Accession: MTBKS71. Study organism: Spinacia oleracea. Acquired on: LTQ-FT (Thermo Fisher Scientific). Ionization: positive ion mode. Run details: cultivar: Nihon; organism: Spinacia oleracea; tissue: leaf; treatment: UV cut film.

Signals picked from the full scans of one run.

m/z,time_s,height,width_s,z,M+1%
647.417,1213,1.3e4,19,-,-
648.251,1213,1.1e4,15,-,-
641.220,1215,2.2e4,9,-,-
597.998,1215,1.4e4,23,-,-
580.261,1216,3.1e4,7,1,29
552.848,1216,2.1e4,11,-,-
394.894,1216,1.7e4,9,-,-
460.711,1216,1.4e4,11,-,-
657.168,1218,1.7e4,7,-,-
1123.683,1220,1.7e4,39,1,70
647.920,1220,1.2e4,14,-,-
381.036,1220,9.2e3,35,-,-
309.998,1220,8.7e3,20,-,-
519.245,1222,2.5e4,7,-,-
982.703,1222,1.6e4,9,3,108
575.235,1222,1.3e4,7,-,-
957.618,1222,9.4e3,7,-,-
1140.659,1222,8.8e3,37,-,-
907.134,1224,3.1e4,7,-,-
714.874,1224,2.5e4,16,1,73
236.184,1224,2.1e4,25,-,-
359.734,1224,1.2e4,11,-,-
539.595,1224,1.1e4,13,-,-
793.608,1224,1.1e4,13,-,-
892.213,1224,1.1e4,16,-,-
875.212,1224,9.1e3,7,-,-
829.650,1224,8.8e3,11,-,-
595.729,1225,3.2e4,7,-,-
1020.389,1225,3.1e4,11,-,-
1020.533,1225,2.9e4,11,-,-
713.972,1225,2.6e4,19,1,65
549.749,1225,2.2e4,7,-,-
549.673,1225,2.1e4,11,-,-
394.904,1225,1.7e4,13,-,-
549.904,1225,1.6e4,15,-,-
793.190,1225,1.5e4,11,-,-
715.772,1225,1.5e4,15,-,-
893.174,1225,1.5e4,7,-,-
521.261,1225,1.4e4,7,-,-
851.330,1225,1.4e4,7,-,-
766.297,1225,1.3e4,7,-,-
951.663,1225,1.2e4,7,-,-
766.399,1225,1.2e4,11,-,-
650.158,1225,1.1e4,15,1,59
269.801,1225,1.1e4,7,-,-
269.800,1225,8.9e3,11,-,-
1189.948,1225,8.4e3,11,-,-
1019.956,1227,3.2e4,15,-,-
1019.673,1227,2.0e4,11,1,97
425.273,1227,1.6e4,30,-,-
895.885,1227,1.5e4,7,-,-
538.287,1227,1.4e4,9,-,-
795.413,1227,1.3e4,24,-,-
649.328,1227,1.2e4,11,-,-
746.784,1227,1.2e4,11,-,-
1020.519,1227,1.2e4,11,-,-
549.980,1227,1.0e4,15,-,-
894.838,1227,1.0e4,21,-,-
892.805,1227,8.7e3,7,2,126
715.672,1227,8.5e3,15,2,125
350.117,1229,2.5e4,48,1,25
595.227,1229,2.3e4,13,-,-
651.067,1229,1.7e4,17,-,-
502.592,1229,1.6e4,30,-,-
368.568,1229,1.1e4,26,-,-
714.451,1229,1.1e4,11,-,-
266.233,1229,8.2e3,36,-,-
649.977,1231,2.5e4,13,-,-
715.972,1231,1.6e4,9,-,-
649.157,1231,1.6e4,19,-,-
549.827,1231,1.5e4,20,-,-
1141.328,1233,2.0e4,8,-,-
874.125,1233,1.6e4,12,-,-
696.309,1235,2.7e4,8,-,-
1382.071,1235,1.4e4,8,-,-
469.355,1235,1.2e4,28,-,-
794.194,1235,8.7e3,12,-,-
633.241,1239,3.0e4,8,-,-
668.278,1239,2.0e4,10,-,-
612.210,1239,1.1e4,34,-,-
589.193,1241,3.0e4,8,-,-
921.392,1241,1.8e4,37,-,-
394.888,1241,1.8e4,14,-,-
269.139,1241,1.2e4,6,-,-
841.181,1241,1.1e4,10,-,-
820.254,1241,9.9e3,8,-,-
789.807,1243,2.7e4,14,-,-
402.122,1243,2.4e4,8,-,-
347.077,1243,2.2e4,8,-,-
425.289,1243,1.7e4,15,-,-
394.911,1243,1.6e4,11,-,-
1211.533,1243,1.6e4,11,-,-
268.080,1243,1.5e4,6,-,-
425.284,1243,1.3e4,13,-,-
1078.966,1243,1.3e4,11,-,-
381.036,1243,1.1e4,16,-,-
368.579,1243,1.1e4,29,-,-
614.268,1245,2.9e4,15,-,-
789.766,1245,2.5e4,17,-,-
552.843,1245,2.4e4,15,-,-
1105.662,1245,1.9e4,28,-,-
714.574,1245,1.7e4,11,-,-
425.266,1245,1.7e4,13,-,-
460.704,1245,1.6e4,15,-,-
502.583,1245,1.5e4,14,-,-
309.998,1245,1.3e4,51,-,-
308.001,1245,1.1e4,60,-,-
1161.578,1245,1.1e4,7,-,-
1006.965,1245,1.1e4,17,-,-
460.697,1245,1.0e4,17,-,-
368.563,1245,9.8e3,17,-,-
425.260,1245,9.6e3,28,-,-
345.529,1245,8.2e3,14,-,-
691.048,1246,3.1e4,17,-,-
394.892,1246,1.7e4,21,-,-
614.256,1246,1.5e4,15,-,-
691.033,1246,1.3e4,15,-,-
502.576,1246,1.1e4,17,-,-
368.560,1246,8.7e3,34,-,-
219.395,1248,2.0e4,7,-,-
1265.445,1248,1.7e4,7,-,-
1249.408,1248,1.1e4,7,-,-
608.207,1250,2.5e4,9,-,-
368.568,1250,1.2e4,15,-,-
982.365,1250,8.9e3,8,-,-
1048.537,1252,1.3e4,12,-,-
425.274,1252,1.2e4,25,-,-
983.035,1252,1.1e4,10,-,-
1141.328,1254,2.3e4,8,1,56
925.233,1254,1.1e4,12,-,-
981.815,1256,2.3e4,8,2,65
1121.924,1256,2.2e4,10,2,102
789.786,1256,2.1e4,30,-,-
924.413,1256,2.1e4,12,-,-
924.178,1256,1.8e4,8,-,-
1208.540,1256,1.7e4,8,-,-
982.250,1256,1.7e4,12,-,-
1208.765,1256,1.5e4,8,-,-
873.170,1256,1.4e4,10,-,-
1105.402,1256,1.4e4,8,-,-
381.036,1256,1.0e4,60,-,-
1208.311,1256,9.3e3,11,-,-
1122.148,1258,2.6e4,10,-,-
924.293,1258,2.6e4,8,-,-
614.283,1258,2.6e4,21,-,-
350.118,1258,2.2e4,25,-,-
1208.385,1258,2.0e4,11,-,-
981.875,1258,2.0e4,12,2,89
1208.234,1258,1.8e4,8,-,-
924.356,1258,1.8e4,10,-,-
1122.005,1258,1.6e4,11,2,83
1105.684,1258,1.6e4,51,-,-
1382.100,1258,1.6e4,10,-,-
921.410,1258,1.5e4,55,-,-
394.901,1258,1.5e4,19,-,-
425.277,1258,1.4e4,17,-,-
460.716,1258,1.3e4,17,-,-
872.887,1258,1.3e4,13,-,-
924.592,1258,1.3e4,10,-,-
1047.999,1258,1.1e4,12,-,-
1309.002,1258,1.1e4,11,-,-
1047.066,1258,1.1e4,10,3,268
1122.643,1258,8.8e3,10,-,-
541.283,1258,8.7e3,25,-,-
691.078,1260,2.6e4,11,-,-
614.293,1260,2.4e4,15,-,-
982.187,1260,2.3e4,13,-,-
1122.076,1260,2.2e4,11,-,-
873.111,1260,2.2e4,8,-,-
591.172,1260,2.0e4,8,-,-
552.866,1260,1.9e4,31,-,-
1208.462,1260,1.6e4,10,-,-
394.907,1260,1.6e4,10,-,-
502.606,1260,1.4e4,10,-,-
670.293,1260,1.4e4,6,-,-
1047.125,1260,1.3e4,23,1,43
1122.201,1260,9.3e3,11,-,-
1208.843,1260,9.1e3,12,-,-
249.206,1260,8.7e3,17,-,-
425.093,1262,2.7e4,19,-,-
1047.271,1262,2.7e4,13,3,107
981.938,1262,2.3e4,11,-,-
924.650,1262,1.5e4,8,-,-
1124.686,1262,1.1e4,54,-,-
642.241,1264,3.1e4,9,-,-
445.135,1264,2.3e4,9,-,-
368.575,1264,1.0e4,15,-,-
924.466,1264,9.2e3,13,-,-
950.331,1264,9.1e3,9,-,-
817.125,1264,8.5e3,13,-,-
413.108,1264,8.1e3,7,-,-
423.214,1265,2.3e4,8,-,-
786.284,1265,1.8e4,8,-,-
743.207,1265,1.0e4,13,-,-
610.213,1265,8.7e3,46,-,-
743.298,1265,8.6e3,27,-,-
817.423,1265,8.5e3,11,-,-
812.421,1265,8.3e3,21,-,-
552.882,1267,1.8e4,15,-,-
743.117,1267,1.8e4,8,-,-
